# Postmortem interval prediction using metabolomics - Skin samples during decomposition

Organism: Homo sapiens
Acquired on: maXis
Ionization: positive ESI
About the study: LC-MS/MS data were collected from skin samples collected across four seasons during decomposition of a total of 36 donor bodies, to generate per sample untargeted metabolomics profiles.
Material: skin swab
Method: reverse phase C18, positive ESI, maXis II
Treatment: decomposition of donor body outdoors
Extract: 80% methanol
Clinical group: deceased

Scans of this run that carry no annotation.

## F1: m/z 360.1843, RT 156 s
strong (>30%): 163.074
medium (5-30%): 86.065 105.020 118.089 150.084 166.087 174.074 202.054 213.065 219.111 227.064 228.091 231.136 243.160 245.189 246.138 293.171 317.056 327.185 340.193 345.139 358.187

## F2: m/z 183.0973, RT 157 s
strong (>30%): 90.024 113.028 121.074 123.032 141.958 154.063 155.065 159.961 160.970 165.096 167.111 168.070
medium (5-30%): 95.045 109.075 120.086 139.033 155.008

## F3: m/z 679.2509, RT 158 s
strong (>30%): 337.104 365.135
medium (5-30%): 338.103 366.138

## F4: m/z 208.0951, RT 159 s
strong (>30%): 120.081 162.094 166.090 190.087 208.093
medium (5-30%): 105.022 106.039 121.041 148.080 162.064 163.090 163.114 167.083 173.126 179.078 191.086 191.111 191.144
weak (<5%): 190.121

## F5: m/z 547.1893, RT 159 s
strong (>30%): 337.099
medium (5-30%): 233.079 338.100
weak (<5%): 337.016

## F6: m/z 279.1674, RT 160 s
strong (>30%): 279.164
medium (5-30%): 86.098 115.076 133.105 137.045 147.105 160.075 166.050 174.119 185.153 189.107 196.088 216.020 225.166 228.174 233.064 234.172 240.085 243.058 259.107 263.198 277.065

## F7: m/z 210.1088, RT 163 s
strong (>30%): 149.061 210.107
medium (5-30%): 81.060 105.032 149.032
weak (<5%): 175.148 192.111

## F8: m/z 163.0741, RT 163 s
strong (>30%): 94.057 105.030 126.103 136.074
medium (5-30%): 105.007 109.102 111.046 133.045

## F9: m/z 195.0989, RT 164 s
strong (>30%): 195.096
medium (5-30%): 96.083 105.052 109.090 132.029 133.069 148.076 153.004 176.156 179.126 179.157

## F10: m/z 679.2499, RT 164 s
strong (>30%): 337.104 365.134
medium (5-30%): 338.107 365.074 366.134
weak (<5%): 677.295

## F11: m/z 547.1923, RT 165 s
strong (>30%): 337.104 338.107
medium (5-30%): 233.076
weak (<5%): 339.097

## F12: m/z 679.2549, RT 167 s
strong (>30%): 337.107 365.134
medium (5-30%): 338.107 366.137

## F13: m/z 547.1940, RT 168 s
strong (>30%): 337.100
medium (5-30%): 233.077 338.105

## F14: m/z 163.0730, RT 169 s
strong (>30%): 163.073
medium (5-30%): 105.017 105.033 106.040 123.083

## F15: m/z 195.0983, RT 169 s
strong (>30%): 85.033 95.042 105.061 136.010 149.096 179.075 179.108
medium (5-30%): 159.030

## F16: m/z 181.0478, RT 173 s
strong (>30%): 181.047
medium (5-30%): 165.044 171.071

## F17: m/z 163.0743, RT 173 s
strong (>30%): 105.036 163.071
medium (5-30%): 123.050 145.103 160.079

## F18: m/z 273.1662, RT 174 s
strong (>30%): 273.162
medium (5-30%): 89.055 128.099 132.102 133.096 143.094 181.047 182.994 184.132 190.029 198.139 204.072 210.097 211.179 214.176 226.094 227.174 237.113 254.143 255.151 256.156 258.157

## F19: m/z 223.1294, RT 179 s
strong (>30%): 223.127
medium (5-30%): 105.035 105.073 111.043 119.054 124.988 135.073 147.126 187.125 204.098 204.135 205.092
weak (<5%): 106.070 133.069 133.153 145.090 172.069 176.987 197.007 205.134 207.123 207.143

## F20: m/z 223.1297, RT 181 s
strong (>30%): 166.068 176.110 223.128
medium (5-30%): 105.031 120.081 122.041 145.102 160.078 160.106 166.085 177.140 179.096 179.115 185.039 201.070 205.050 205.119 207.130 207.176

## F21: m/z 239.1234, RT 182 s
strong (>30%): 105.035 163.073 164.088
medium (5-30%): 117.090 123.035 137.094 139.118 175.071 180.140 183.096 185.057 194.099 220.093 220.115 220.859 221.065 221.098 221.126 222.035 222.114 222.148 223.125

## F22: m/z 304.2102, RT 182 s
strong (>30%): 304.209
medium (5-30%): 83.039 145.049 145.096 158.063 158.100 165.138 181.057 182.112 183.108 188.093 189.087 190.091 200.138 209.121 228.069 237.116 249.060 251.159 258.212 286.255 289.024

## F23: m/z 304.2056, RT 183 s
strong (>30%): 105.061 116.078 132.101 149.061 166.143 169.082 185.129 204.118 222.166 229.050 230.075 255.064 256.192 258.209 261.080 267.156 275.055 276.186 285.196 286.203 302.155
medium (5-30%): 182.057

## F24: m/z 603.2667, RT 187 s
strong (>30%): 365.136 415.157
medium (5-30%): 163.087 185.050 205.074 227.066 245.071 257.021 261.100 263.080 283.160 287.119 291.108 307.152 337.108 395.211 413.168 416.171 417.109 417.163 433.159 456.121

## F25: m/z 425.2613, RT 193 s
strong (>30%): 224.092 224.122 261.111
medium (5-30%): 95.047 99.089 124.049 133.092 137.095 150.092 167.075 177.140 182.973 198.067 209.084 225.130 229.137 236.140 247.072 251.131 389.133 423.192 423.231

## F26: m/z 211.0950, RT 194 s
strong (>30%): 105.032 149.060
medium (5-30%): 95.059 106.038 115.058 123.029 135.076 147.114 150.070 153.091 167.103 167.121 195.091 207.057
weak (<5%): 105.135 149.009 150.029 183.013 193.101

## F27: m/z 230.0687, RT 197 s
strong (>30%): 105.034 150.064 230.070
medium (5-30%): 106.040 145.015 149.059 160.988 163.022 179.000 197.012 207.053 212.052 212.092 213.101 215.019 225.068
weak (<5%): 181.044

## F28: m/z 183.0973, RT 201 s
strong (>30%): 183.099
medium (5-30%): 95.062 109.103 112.044 123.080 127.029 127.074 137.097 142.057 149.075 159.968

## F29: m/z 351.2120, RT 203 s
strong (>30%): 349.208 351.210
medium (5-30%): 157.038 158.101 169.079 174.050 177.175 183.884 207.072 213.165 233.068 235.088 277.108 288.236 289.176 293.179 303.133 307.168 331.150 333.202 349.121 349.176

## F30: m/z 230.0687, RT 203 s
strong (>30%): 97.072 105.032 109.101 110.092 112.088 135.111 157.122 159.113 161.996 163.078 169.077 177.092 183.174 189.116 195.140 197.006 198.139 211.108 211.176 212.077 212.166 213.210
